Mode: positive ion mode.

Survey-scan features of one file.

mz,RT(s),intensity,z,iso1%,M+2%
468.450,885,1.5e1,-,-,-
1021.440,885,1.2e1,-,-,-
101.011,885,1.1e1,-,-,-
548.516,886,2.4e1,-,-,-
506.463,886,2.0e1,-,-,-
676.669,886,1.4e1,-,-,-
572.510,886,1.2e1,-,-,-
609.173,886,1.1e1,-,-,-
540.198,886,3.0e1,-,-,-
302.981,886,2.5e1,-,-,-
554.570,886,1.7e1,-,-,-
595.594,886,1.5e1,-,-,-
596.603,887,2.0e1,-,-,-
641.109,887,1.8e1,-,-,-
454.430,887,1.2e1,-,-,-
495.467,887,1.0e1,-,-,-
245.883,887,2.9e1,-,-,-
608.607,887,2.4e1,-,-,-
620.604,887,2.3e1,-,-,-
312.266,887,1.8e1,-,-,-
542.203,887,1.7e1,-,-,-
527.232,887,1.7e1,-,-,-
530.465,887,1.3e1,-,-,-
967.522,887,9.6e0,-,-,-
284.910,888,3.5e1,-,-,-
482.463,888,1.9e1,-,-,-
965.524,888,1.5e1,-,-,-
987.516,888,1.5e1,-,-,-
454.446,888,1.1e1,-,-,-
271.093,889,3.3e1,-,-,-
568.574,889,2.4e1,-,-,-
552.537,889,2.6e1,-,-,-
449.258,889,2.5e1,-,-,-
467.277,889,2.5e1,-,-,-
590.575,889,2.3e1,-,-,-
144.984,889,1.8e1,-,-,-
630.583,890,1.5e1,-,-,-
114.014,890,1.5e1,-,-,-
521.494,890,1.4e1,-,-,-
502.217,890,1.1e1,-,-,-
141.984,890,5.3e1,-,-,-
685.142,890,1.7e1,-,-,-
621.619,890,1.5e1,-,-,-
666.680,890,1.4e1,-,-,-
644.620,891,1.8e1,-,-,-
102.127,891,1.2e1,-,-,-
113.962,891,1.2e1,-,-,-
576.545,891,2.2e1,-,-,-
482.475,891,2.0e1,-,-,-
494.476,891,2.0e1,-,-,-
578.202,891,1.5e1,-,-,-
623.613,891,1.4e1,-,-,-
598.626,891,1.0e1,-,-,-
282.280,892,3.1e1,-,-,-
602.562,892,1.7e1,-,-,-
607.584,892,1.4e1,-,-,-
492.446,892,1.3e1,-,-,-
611.632,892,1.1e1,-,-,-
540.196,892,2.8e1,-,-,-
496.486,892,2.8e1,1,40,-
223.992,892,2.7e1,-,-,-
483.263,892,2.4e1,-,-,-
527.242,892,2.4e1,-,-,-
480.457,892,2.0e1,-,-,-
662.647,892,1.9e1,-,-,-
273.164,892,1.3e1,-,-,-
562.536,893,2.8e1,-,-,-
687.118,893,1.7e1,-,-,-
413.279,893,1.6e1,-,-,-
110.017,893,1.5e1,-,-,-
579.566,893,1.5e1,-,-,-
291.606,893,1.3e1,-,-,-
537.517,893,9.9e0,-,-,-
182.964,893,3.8e1,-,-,-
290.610,893,2.4e1,-,-,-
615.557,893,1.3e1,-,-,-
137.966,893,1.2e1,-,-,-
622.632,894,3.3e1,-,-,-
302.979,894,2.8e1,-,-,-
543.187,894,2.1e1,-,-,-
642.477,894,1.5e1,-,-,-
552.550,895,2.7e1,-,-,-
524.523,895,2.5e1,-,-,-
609.620,895,1.4e1,-,-,-
484.483,895,1.4e1,-,-,-
704.710,895,1.0e1,-,-,-
644.625,895,2.2e1,-,-,-
453.787,895,1.8e1,-,-,-
685.122,895,1.7e1,-,-,-
987.524,895,1.5e1,-,-,-
691.445,895,1.5e1,-,-,-
649.645,895,1.1e1,-,-,-
506.471,896,2.6e1,-,-,-
574.522,896,1.9e1,-,-,-
691.471,896,1.7e1,-,-,-
630.599,896,1.6e1,-,-,-
686.505,896,1.2e1,-,-,-
520.479,896,3.0e1,-,-,-
567.573,896,2.1e1,-,-,-
540.539,896,2.0e1,-,-,-
544.471,896,1.2e1,-,-,-
568.573,897,2.7e1,1,56,-
548.524,897,2.4e1,-,-,-
662.657,897,2.0e1,-,-,-
156.986,897,1.9e1,-,-,-
583.584,897,1.6e1,-,-,-
628.580,897,1.4e1,-,-,-
634.625,897,2.9e1,-,-,-
648.627,897,2.3e1,-,-,-
617.586,897,1.8e1,-,-,-
271.593,897,1.1e1,-,-,-
145.956,898,4.4e1,-,-,-
548.513,898,3.0e1,-,-,-
271.095,898,2.4e1,-,-,-
582.588,898,2.1e1,-,-,-
244.886,898,1.9e1,-,-,-
497.486,898,1.9e1,-,-,-
551.531,898,1.7e1,-,-,-
603.561,898,1.5e1,-,-,-
605.568,898,1.4e1,-,-,-
470.471,898,1.4e1,-,-,-
103.959,898,1.3e1,-,-,-
273.172,898,1.3e1,-,-,-
554.568,898,2.3e1,-,-,-
536.183,898,1.8e1,-,-,-
639.121,899,3.0e1,-,-,-
494.465,899,2.5e1,-,-,-
596.609,899,2.3e1,1,40,-
652.658,899,1.7e1,-,-,-
612.547,899,1.5e1,-,-,-
154.968,899,1.2e1,-,-,-
680.715,899,1.1e1,-,-,-
552.550,899,3.0e1,-,-,-
641.117,899,2.7e1,-,-,-
576.558,899,2.6e1,-,-,-
241.888,899,2.4e1,-,-,-
496.478,899,2.3e1,-,-,-
453.780,899,2.2e1,-,-,-
582.602,899,2.1e1,-,-,-
664.667,899,1.6e1,-,-,-
270.594,899,1.4e1,-,-,-
609.186,899,1.3e1,-,-,-
523.496,899,1.2e1,-,-,-
124.961,899,1.1e1,-,-,-
519.453,899,1.0e1,-,-,-
622.624,900,2.8e1,-,-,-
302.973,900,2.6e1,-,-,-
642.474,900,2.5e1,-,-,-
509.485,900,1.8e1,-,-,-
607.592,900,1.7e1,-,-,-
578.190,900,1.3e1,-,-,-
575.540,900,1.2e1,-,-,-
625.628,900,1.1e1,-,-,-
188.980,900,1.0e1,-,-,-
284.909,900,5.2e1,-,-,-
540.549,900,3.0e1,-,-,-
603.422,900,2.1e1,-,-,-
146.985,900,1.9e1,-,-,-
485.296,900,1.6e1,-,-,-
110.019,900,1.6e1,-,-,-
630.592,900,1.5e1,-,-,-
494.797,900,1.4e1,-,-,-
631.603,900,1.4e1,-,-,-
656.617,900,1.2e1,-,-,-
111.392,900,1.1e1,-,-,-
604.588,901,2.8e1,-,-,-
498.498,901,2.2e1,-,-,-
113.513,901,1.6e1,-,-,-
715.184,901,1.4e1,-,-,-
619.598,901,1.2e1,-,-,-
433.237,901,1.0e1,-,-,-
534.505,901,3.1e1,-,-,-
512.516,901,2.4e1,-,-,-
648.634,901,2.2e1,-,-,-
623.636,901,1.9e1,-,-,-
592.575,902,3.6e1,-,-,-
144.983,902,3.6e1,-,-,-
546.507,902,2.3e1,-,-,-
508.275,902,2.2e1,-,-,-
244.883,902,1.9e1,-,-,-
549.523,902,1.6e1,-,-,-
595.606,902,1.5e1,-,-,-
672.643,902,1.5e1,-,-,-
504.465,902,1.5e1,-,-,-
537.181,902,1.3e1,-,-,-
573.513,902,1.1e1,-,-,-
536.512,902,4.8e1,-,-,-
538.525,903,3.4e1,-,-,-
632.613,903,2.8e1,-,-,-
674.657,903,2.3e1,-,-,-
525.523,903,1.9e1,-,-,-
507.470,903,1.4e1,-,-,-
614.548,903,1.4e1,-,-,-
668.629,903,1.0e1,-,-,-
101.009,903,4.0e1,-,-,-
550.523,903,3.1e1,-,-,-
532.479,903,2.8e1,-,-,-
482.462,903,2.5e1,-,-,-
100.955,903,2.4e1,-,-,-
117.960,903,2.2e1,-,-,-
480.448,903,2.2e1,-,-,-
110.016,903,2.1e1,-,-,-
448.250,903,1.9e1,-,-,-
535.495,903,1.5e1,-,-,-
111.688,903,1.0e1,-,-,-
700.657,903,1.0e1,-,-,-
114.014,904,3.2e1,-,-,-
138.979,904,2.7e1,-,-,-
690.694,904,1.8e1,-,-,-
146.982,904,1.5e1,-,-,-
529.248,904,1.2e1,-,-,-
512.530,904,2.6e1,-,-,-
125.974,904,1.8e1,-,-,-
677.680,904,1.3e1,-,-,-
547.508,904,1.3e1,-,-,-
534.499,905,4.1e1,-,-,-
543.197,905,2.3e1,-,-,-
558.490,905,1.9e1,-,-,-
626.641,905,1.7e1,-,-,-
131.531,905,1.0e1,-,-,-
490.436,905,1.0e1,-,-,-
559.376,905,3.8e1,-,-,-
604.576,905,3.0e1,-,-,-
645.609,905,1.5e1,-,-,-
314.270,905,1.3e1,-,-,-
563.540,905,1.2e1,-,-,-
449.255,905,1.2e1,-,-,-
659.622,905,1.1e1,-,-,-
632.622,906,2.6e1,1,58,-
146.978,906,1.8e1,-,-,-
649.647,906,1.3e1,-,-,-
165.991,906,5.5e1,-,-,-
110.020,906,2.6e1,-,-,-
537.516,906,2.3e1,-,-,-
621.615,906,1.7e1,-,-,-
522.497,907,4.2e1,-,-,-
510.502,907,3.7e1,-,-,-
453.781,907,3.5e1,-,-,-
560.516,907,2.8e1,1,46,-
618.595,907,2.7e1,-,-,-
660.634,907,2.2e1,-,-,-
603.415,907,1.8e1,-,-,-
492.448,907,1.6e1,-,-,-
664.666,907,2.5e1,-,-,-
588.543,907,2.4e1,-,-,-
554.420,907,2.1e1,-,-,-
555.561,907,2.0e1,-,-,-
509.487,907,1.9e1,-,-,-
484.485,907,1.8e1,-,-,-
569.584,907,1.6e1,-,-,-
102.507,907,1.3e1,-,-,-
653.678,907,1.2e1,-,-,-
520.485,908,2.7e1,-,-,-
156.990,908,2.5e1,-,-,-
498.503,908,2.5e1,-,-,-
313.900,908,2.1e1,-,-,-
605.578,908,2.1e1,-,-,-
117.962,908,3.2e1,-,-,-
582.593,908,3.0e1,-,-,-
602.568,908,2.9e1,-,-,-
256.916,908,2.3e1,-,-,-
510.401,908,2.3e1,-,-,-
609.609,908,2.3e1,-,-,-
616.573,908,2.2e1,-,-,-
113.968,908,2.0e1,-,-,-
521.484,908,1.9e1,-,-,-
579.560,908,1.9e1,-,-,-
698.661,908,1.5e1,-,-,-
466.442,908,1.4e1,-,-,-
182.193,908,1.1e1,-,-,-
548.512,909,3.6e1,-,-,-
546.493,909,2.7e1,1,53,-
635.633,909,2.1e1,-,-,-
567.565,909,1.8e1,-,-,-
113.517,909,1.7e1,-,-,-
575.535,909,1.7e1,-,-,-
338.343,909,1.3e1,-,-,-
144.983,909,5.7e1,-,-,-
101.506,909,4.4e1,-,-,-
447.253,909,4.4e1,-,-,-
538.537,909,3.8e1,-,-,-
138.978,909,3.2e1,-,-,-
100.959,909,2.7e1,-,-,-
468.450,909,2.2e1,-,-,-
927.246,909,1.7e1,-,-,-
539.533,909,1.6e1,-,-,-
246.879,909,1.1e1,-,-,-
109.519,909,1.0e1,-,-,-
594.587,910,3.7e1,-,-,-
650.652,910,2.6e1,-,-,-
110.018,910,2.5e1,-,-,-
586.530,910,2.1e1,-,-,-
688.662,910,2.0e1,-,-,-
549.524,910,2.0e1,-,-,-
125.975,910,1.6e1,-,-,-
690.684,910,1.5e1,-,-,-
470.460,910,1.4e1,-,-,-
114.015,910,3.0e1,-,-,-
644.610,910,2.6e1,-,-,-
518.463,910,1.8e1,-,-,-
513.522,910,1.4e1,-,-,-
113.075,910,1.2e1,-,-,-
597.620,910,1.1e1,-,-,-
554.559,911,3.4e1,-,-,-
482.476,911,2.6e1,-,-,-
506.463,911,2.5e1,-,-,-
647.626,911,1.6e1,-,-,-
165.994,911,4.4e1,-,-,-
508.265,911,2.7e1,-,-,-
124.966,911,1.5e1,-,-,-
654.596,911,1.2e1,-,-,-
478.431,911,1.1e1,-,-,-
682.616,911,1.0e1,-,-,-
541.203,912,5.1e1,-,-,-
647.439,912,2.0e1,-,-,-
467.274,912,1.8e1,-,-,-
172.987,912,1.2e1,-,-,-
576.543,912,4.4e1,1,51,-
596.611,912,4.1e1,-,-,-
512.510,912,2.7e1,-,-,-
692.702,912,2.0e1,-,-,-
527.533,912,1.9e1,-,-,-
484.471,912,1.6e1,-,-,-
449.265,912,1.6e1,-,-,-
524.514,913,5.1e1,-,-,-
552.543,913,4.6e1,-,-,-
506.469,913,3.0e1,-,-,-
541.554,913,2.0e1,-,-,-
633.620,913,1.5e1,-,-,-
601.540,913,1.1e1,-,-,-
245.882,913,4.5e1,-,-,-
590.556,913,3.7e1,-,-,-
568.577,913,3.3e1,-,-,-
676.672,913,2.7e1,-,-,-
465.255,913,2.6e1,-,-,-
256.909,913,2.2e1,-,-,-
510.390,913,2.0e1,-,-,-
652.660,913,1.6e1,-,-,-
188.980,913,1.2e1,-,-,-
559.492,913,1.1e1,-,-,-
467.388,913,1.1e1,-,-,-
441.291,913,1.1e1,-,-,-
592.571,914,4.5e1,-,-,-
646.623,914,3.4e1,-,-,-
624.638,914,3.3e1,-,-,-
589.540,914,2.3e1,-,-,-
549.516,914,2.2e1,-,-,-
539.198,914,2.0e1,-,-,-
629.580,914,1.3e1,-,-,-
497.491,914,1.3e1,-,-,-
712.671,914,1.2e1,-,-,-
728.684,914,1.2e1,-,-,-
562.526,914,3.9e1,1,48,-
554.556,914,3.7e1,-,-,-
286.905,914,2.1e1,-,-,-
413.267,914,1.8e1,-,-,-
663.663,914,1.7e1,-,-,-
665.665,914,1.6e1,-,-,-
536.517,915,5.4e1,1,49,-
551.532,915,3.0e1,-,-,-
602.547,915,2.3e1,-,-,-
715.195,915,1.5e1,-,-,-
533.492,915,1.5e1,-,-,-
613.554,915,1.2e1,-,-,-
112.956,915,1.1e1,-,-,-
526.528,915,3.4e1,-,-,-
648.638,915,2.9e1,-,-,-
572.521,915,2.6e1,1,50,-
544.489,915,2.4e1,-,-,-
525.516,915,2.4e1,-,-,-
593.599,915,2.2e1,-,-,-
482.465,915,2.2e1,-,-,-
595.593,915,2.2e1,-,-,-
614.553,915,2.1e1,-,-,-
472.329,915,1.9e1,-,-,-
313.907,915,1.8e1,-,-,-
244.886,915,1.6e1,-,-,-
215.124,915,1.4e1,-,-,-
102.008,915,1.0e1,-,-,-
145.954,916,5.1e1,-,-,-
223.987,916,4.8e1,-,-,-
142.991,916,4.1e1,-,-,-
540.549,916,3.7e1,-,-,-
565.551,916,2.4e1,-,-,-
553.541,916,2.2e1,-,-,-
468.449,916,2.0e1,-,-,-
535.511,916,1.9e1,-,-,-
495.470,916,1.7e1,-,-,-
639.663,916,1.4e1,-,-,-
612.543,916,1.2e1,-,-,-
722.685,916,1.2e1,-,-,-
508.275,916,3.8e1,-,-,-
582.598,916,3.6e1,-,-,-
560.516,916,3.4e1,-,-,-
617.582,916,2.1e1,-,-,-
714.702,916,1.0e1,-,-,-
149.026,916,1.0e1,-,-,-
494.453,917,4.2e1,-,-,-
579.565,917,3.2e1,-,-,-
520.480,917,3.2e1,-,-,-
